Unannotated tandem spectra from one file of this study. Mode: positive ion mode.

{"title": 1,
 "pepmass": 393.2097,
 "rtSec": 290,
 "mz_array": [393.2098],
 "intensity_array": [100]}

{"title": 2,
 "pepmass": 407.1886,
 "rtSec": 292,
 "mz_array": [349.1837,407.1888],
 "intensity_array": [6,100]}

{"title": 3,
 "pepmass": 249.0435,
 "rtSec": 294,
 "mz_array": [107.8479,152.0096,175.0907,192.9115,201.2383,207.0334,210.9661,220.9566,225.0438],
 "intensity_array": [13,13,22,16,13,100,17,19,85]}

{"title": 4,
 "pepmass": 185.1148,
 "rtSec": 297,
 "mz_array": [98.9754,102.9683,107.0857,116.9859,120.9789,134.9968,138.9894,153.0050,156.9622,185.1148],
 "intensity_array": [3,10,1,4,11,2,11,2,1,100]}

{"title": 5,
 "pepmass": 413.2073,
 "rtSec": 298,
 "mz_array": [381.1814,413.2072],
 "intensity_array": [2,100]}

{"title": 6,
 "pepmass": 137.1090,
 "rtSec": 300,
 "mz_array": [90.9477,104.9634,109.0648,109.0919,122.9739,137.1090],
 "intensity_array": [1,2,1,1,1,100]}

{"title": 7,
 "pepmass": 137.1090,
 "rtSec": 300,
 "mz_array": [90.9477,104.9634,109.0648,109.0919,122.9739,137.1090],
 "intensity_array": [1,2,1,1,1,100]}

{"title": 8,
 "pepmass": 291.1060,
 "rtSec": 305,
 "mz_array": [98.9752,116.9859,172.0951,217.0747,217.1012,235.0853,259.0855,264.1104,277.0963,291.1062],
 "intensity_array": [2,2,1,3,4,2,2,7,2,100]}

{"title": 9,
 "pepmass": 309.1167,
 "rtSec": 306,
 "mz_array": [217.1019,251.0595,264.1102,269.0701,291.1062,295.0495,309.1169],
 "intensity_array": [4,34,7,29,100,22,41]}

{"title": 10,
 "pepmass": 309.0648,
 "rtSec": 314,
 "mz_array": [160.0951,172.0953,189.1065,205.0540,217.1016,223.0643,225.0800,241.0750,251.0599,269.0701],
 "intensity_array": [26,28,31,19,100,72,28,37,43,45]}

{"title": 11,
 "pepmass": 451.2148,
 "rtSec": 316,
 "mz_array": [393.2086,451.2149],
 "intensity_array": [3,100]}

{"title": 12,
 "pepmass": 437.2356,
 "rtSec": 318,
 "mz_array": [437.2358],
 "intensity_array": [100]}
